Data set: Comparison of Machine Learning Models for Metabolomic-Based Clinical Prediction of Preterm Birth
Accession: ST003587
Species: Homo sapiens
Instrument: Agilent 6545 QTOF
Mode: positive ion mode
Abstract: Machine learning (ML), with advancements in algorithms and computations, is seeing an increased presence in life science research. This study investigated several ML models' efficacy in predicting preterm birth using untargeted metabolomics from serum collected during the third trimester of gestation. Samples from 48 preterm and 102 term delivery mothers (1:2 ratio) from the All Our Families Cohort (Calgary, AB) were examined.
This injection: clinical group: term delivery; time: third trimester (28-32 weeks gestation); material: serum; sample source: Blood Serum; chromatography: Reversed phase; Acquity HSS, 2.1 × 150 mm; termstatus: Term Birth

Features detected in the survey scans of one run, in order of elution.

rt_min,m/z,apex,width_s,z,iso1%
1.22,204.063,7.2e2,2,-,-
1.22,280.174,7.1e2,2,-,-
1.22,152.070,6.8e2,4,-,-
1.22,215.139,6.8e2,4,-,-
1.22,307.185,6.7e2,2,-,-
1.22,218.103,6.4e2,4,-,-
1.22,103.994,6.2e2,4,-,-
1.22,199.109,5.9e2,5,-,-
1.22,145.021,5.7e2,5,-,-
1.22,318.079,5.6e2,3,-,-
1.22,89.070,5.6e2,4,-,-
1.22,216.054,5.5e2,7,-,-
1.22,260.079,5.3e2,3,-,-
1.22,138.091,5.1e2,3,-,-
1.22,196.096,5.0e2,3,-,-
1.22,184.058,4.6e2,2,-,-
1.22,311.195,4.6e2,3,-,-
1.22,418.192,4.3e2,2,-,-
1.22,212.128,4.2e2,3,-,-
1.22,213.000,4.1e2,3,-,-
1.22,298.175,4.0e2,3,-,-
1.22,232.121,4.0e2,2,-,-
1.22,284.109,3.8e2,3,-,-
1.22,194.117,3.8e2,4,-,-
1.22,117.054,3.8e2,5,-,-
1.22,152.107,3.7e2,2,-,-
1.22,176.128,3.3e2,1,-,-
1.22,234.099,2.8e2,2,-,-
1.22,326.122,2.7e2,1,-,-
1.22,226.107,2.3e2,2,-,-
1.23,176.065,1.2e3,5,-,-
1.23,217.101,9.7e2,6,-,-
1.23,344.133,9.3e2,3,-,-
1.23,305.120,9.1e2,5,-,-
1.23,209.089,8.6e2,6,-,-
1.23,233.033,7.7e2,5,-,-
1.23,365.141,6.7e2,7,-,-
1.23,143.032,6.7e2,8,-,-
1.23,123.116,6.5e2,3,-,-
1.23,242.099,6.5e2,5,-,-
